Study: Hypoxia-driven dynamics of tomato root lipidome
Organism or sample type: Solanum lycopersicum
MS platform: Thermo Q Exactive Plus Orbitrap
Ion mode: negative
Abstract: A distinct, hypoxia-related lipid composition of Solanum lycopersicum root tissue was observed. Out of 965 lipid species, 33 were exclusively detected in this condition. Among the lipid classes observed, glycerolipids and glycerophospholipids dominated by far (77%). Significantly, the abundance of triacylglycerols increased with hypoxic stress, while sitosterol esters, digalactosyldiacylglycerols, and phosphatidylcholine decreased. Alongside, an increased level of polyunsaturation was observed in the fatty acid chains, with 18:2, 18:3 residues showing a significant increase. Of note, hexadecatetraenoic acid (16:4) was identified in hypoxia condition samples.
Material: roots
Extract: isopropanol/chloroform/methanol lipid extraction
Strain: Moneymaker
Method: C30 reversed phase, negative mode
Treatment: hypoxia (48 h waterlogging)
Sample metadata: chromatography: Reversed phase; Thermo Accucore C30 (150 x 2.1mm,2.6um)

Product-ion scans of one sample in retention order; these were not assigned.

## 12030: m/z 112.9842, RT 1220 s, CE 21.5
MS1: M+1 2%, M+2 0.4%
strong (>30%): 68.9942
medium (5-30%): 112.9842

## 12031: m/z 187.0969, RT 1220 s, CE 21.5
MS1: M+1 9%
strong (>30%): 125.0959 187.0969
medium (5-30%): 142.8969 143.8978 158.8920 159.8928
weak (<5%): 99.9243 126.0986 169.0862

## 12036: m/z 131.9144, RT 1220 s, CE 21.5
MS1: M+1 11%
strong (>30%): 115.9194
medium (5-30%): 99.9244 100.9322

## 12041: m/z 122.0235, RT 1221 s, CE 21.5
strong (>30%): 94.0284 122.0234
medium (5-30%): 109.8850

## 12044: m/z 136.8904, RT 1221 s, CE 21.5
strong (>30%): 136.8906
medium (5-30%): 93.0331
weak (<5%): 59.0479

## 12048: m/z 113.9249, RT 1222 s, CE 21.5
strong (>30%): 68.9942 69.9976 113.9249
medium (5-30%): 97.9298

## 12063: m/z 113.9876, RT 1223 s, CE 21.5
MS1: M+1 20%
strong (>30%): 68.9943 69.9976
medium (5-30%): 97.9298 113.9877
weak (<5%): 59.0488

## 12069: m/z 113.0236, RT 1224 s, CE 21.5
strong (>30%): 68.9943

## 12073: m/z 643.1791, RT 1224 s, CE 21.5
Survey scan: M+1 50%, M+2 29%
strong (>30%): 115.9194 158.9744
medium (5-30%): 100.9322

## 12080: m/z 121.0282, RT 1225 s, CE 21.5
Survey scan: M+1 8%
strong (>30%): 121.0282
weak (<5%): 52.0388 56.9146 94.0285 103.9801

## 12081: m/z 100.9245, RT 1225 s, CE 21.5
strong (>30%): 99.9243 100.9246 100.9322
weak (<5%): 100.9667

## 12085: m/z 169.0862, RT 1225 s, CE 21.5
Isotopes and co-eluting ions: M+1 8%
strong (>30%): 125.0960 169.0860
medium (5-30%): 71.0487 97.0645

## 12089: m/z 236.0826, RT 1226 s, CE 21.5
strong (>30%): 176.0242 178.0399
medium (5-30%): 68.9120 91.9299 95.0545 101.9692 103.9188 145.9299 168.0845 174.0090 203.9408 204.9402 236.0831

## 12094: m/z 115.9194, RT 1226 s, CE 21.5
strong (>30%): 115.9194
medium (5-30%): 99.9243
weak (<5%): 70.5973

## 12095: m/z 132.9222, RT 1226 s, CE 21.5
strong (>30%): 115.9194
medium (5-30%): 100.9321 132.9222
weak (<5%): 116.9196

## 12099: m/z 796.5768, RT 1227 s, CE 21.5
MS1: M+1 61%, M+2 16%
strong (>30%): 115.9194 158.9745
medium (5-30%): 100.9322

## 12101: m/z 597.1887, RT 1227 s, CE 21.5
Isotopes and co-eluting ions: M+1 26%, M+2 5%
strong (>30%): 115.9194 158.9744
medium (5-30%): 100.9321 112.9844

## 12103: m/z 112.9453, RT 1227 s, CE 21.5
strong (>30%): 68.9942

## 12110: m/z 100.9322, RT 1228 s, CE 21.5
strong (>30%): 100.9322
weak (<5%): 83.9292

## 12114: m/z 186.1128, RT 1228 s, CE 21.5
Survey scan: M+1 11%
strong (>30%): 125.0958 186.1128
medium (5-30%): 142.8970 158.8920
weak (<5%): 139.8885 141.9035 169.0862

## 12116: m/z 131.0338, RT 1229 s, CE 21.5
strong (>30%): 69.9928 87.0437 99.9245 113.9249
medium (5-30%): 85.0644 97.1311 114.1091 127.9081 131.0338
weak (<5%): 69.0534

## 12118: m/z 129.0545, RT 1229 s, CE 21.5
strong (>30%): 85.0279 99.9243 101.0234 129.0547
medium (5-30%): 107.8832

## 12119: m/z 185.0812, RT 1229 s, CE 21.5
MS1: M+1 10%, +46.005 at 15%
strong (>30%): 140.8988 141.0908 156.8937 185.0814
medium (5-30%): 123.0799 125.0957 142.0955 143.9195 148.0912
weak (<5%): 73.0397

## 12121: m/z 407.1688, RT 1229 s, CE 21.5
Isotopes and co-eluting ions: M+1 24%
strong (>30%): 112.9843
medium (5-30%): 68.9942 250.0635 309.3751

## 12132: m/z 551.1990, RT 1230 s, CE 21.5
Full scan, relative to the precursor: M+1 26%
strong (>30%): 112.9843
medium (5-30%): 68.9943

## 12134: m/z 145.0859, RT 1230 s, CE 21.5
strong (>30%): 100.9322 115.9194
medium (5-30%): 101.9325 116.9195 116.9272
weak (<5%): 83.0488 99.9245

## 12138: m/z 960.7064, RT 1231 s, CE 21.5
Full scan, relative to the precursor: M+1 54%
strong (>30%): 279.2329 742.5397
medium (5-30%): 283.2642 480.3082

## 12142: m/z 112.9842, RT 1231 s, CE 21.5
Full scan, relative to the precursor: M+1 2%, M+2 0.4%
strong (>30%): 68.9943
medium (5-30%): 112.9842

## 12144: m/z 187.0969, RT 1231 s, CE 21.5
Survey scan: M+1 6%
strong (>30%): 125.0960 187.0969
medium (5-30%): 142.8972 143.8979 158.8921 159.8929
weak (<5%): 59.0124 99.9244 126.0994 169.0860

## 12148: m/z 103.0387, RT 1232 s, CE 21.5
strong (>30%): 57.0331
medium (5-30%): 59.0486 99.9242 100.9246 103.0385

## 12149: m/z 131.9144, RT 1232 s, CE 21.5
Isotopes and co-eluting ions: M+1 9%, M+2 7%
strong (>30%): 115.9194
medium (5-30%): 99.9243 100.9325

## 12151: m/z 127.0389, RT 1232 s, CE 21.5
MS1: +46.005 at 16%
strong (>30%): 83.0488 102.8817 127.0389

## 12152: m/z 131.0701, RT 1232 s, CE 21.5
strong (>30%): 69.0674 87.0436 99.9244 113.9249
medium (5-30%): 69.0716 76.8788 85.0646 121.8904 131.0696
weak (<5%): 63.0367

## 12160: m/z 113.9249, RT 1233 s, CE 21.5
strong (>30%): 68.9942 69.9976 113.9249
medium (5-30%): 97.9297
weak (<5%): 59.0486

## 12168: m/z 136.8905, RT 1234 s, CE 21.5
strong (>30%): 136.8906
medium (5-30%): 93.0332
weak (<5%): 54.0757 59.0730 76.9574 87.9523 93.0445 109.8956

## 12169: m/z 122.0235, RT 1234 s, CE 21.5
strong (>30%): 122.0233
medium (5-30%): 79.8901 94.0285 102.0926

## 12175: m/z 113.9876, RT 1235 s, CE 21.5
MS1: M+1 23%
strong (>30%): 68.9942 69.9976
medium (5-30%): 97.9298 113.9876

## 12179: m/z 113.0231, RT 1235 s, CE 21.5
strong (>30%): 68.9943

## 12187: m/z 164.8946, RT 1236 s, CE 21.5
strong (>30%): 164.8955
medium (5-30%): 121.0284 121.0647 149.0087
weak (<5%): 51.8972 77.8956

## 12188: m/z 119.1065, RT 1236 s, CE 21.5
strong (>30%): 100.9245 101.9225
medium (5-30%): 50.9245 99.9241 101.9284

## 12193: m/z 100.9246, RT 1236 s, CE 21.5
strong (>30%): 99.9243 100.9246 100.9322
weak (<5%): 100.8979 100.9632 101.0231

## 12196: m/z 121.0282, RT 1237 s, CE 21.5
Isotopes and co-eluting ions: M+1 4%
strong (>30%): 121.0282
medium (5-30%): 70.3365
weak (<5%): 70.3324 94.0284 94.7265 96.1859 107.1710 108.7681

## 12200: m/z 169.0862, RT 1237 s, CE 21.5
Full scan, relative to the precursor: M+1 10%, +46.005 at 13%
strong (>30%): 125.0959 169.0861
medium (5-30%): 71.0486 97.0645 125.0592
weak (<5%): 83.0488

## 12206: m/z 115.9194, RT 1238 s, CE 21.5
strong (>30%): 115.9194
medium (5-30%): 99.9244
weak (<5%): 70.5967

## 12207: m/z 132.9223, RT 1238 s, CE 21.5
strong (>30%): 115.9194
medium (5-30%): 100.9322 132.9222

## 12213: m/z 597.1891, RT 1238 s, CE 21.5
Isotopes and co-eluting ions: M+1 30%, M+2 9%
strong (>30%): 115.9194 158.9743
medium (5-30%): 100.9321 112.9843

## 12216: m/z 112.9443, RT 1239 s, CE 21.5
strong (>30%): 68.9942

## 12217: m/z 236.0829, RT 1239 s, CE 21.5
strong (>30%): 70.8946 176.0245 178.0401
medium (5-30%): 91.9299 103.9191 107.9249 135.9928 145.9299 174.0091 194.0349 203.9397 204.9402 236.0832

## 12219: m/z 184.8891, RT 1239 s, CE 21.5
strong (>30%): 140.8986 141.0910 156.8938
medium (5-30%): 123.0804 184.8891

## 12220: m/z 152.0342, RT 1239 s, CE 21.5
strong (>30%): 152.0341
medium (5-30%): 62.0775 91.9300 119.8990 120.8958

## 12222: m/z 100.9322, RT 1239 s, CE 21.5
strong (>30%): 99.9244 100.9246 100.9322
weak (<5%): 100.9626
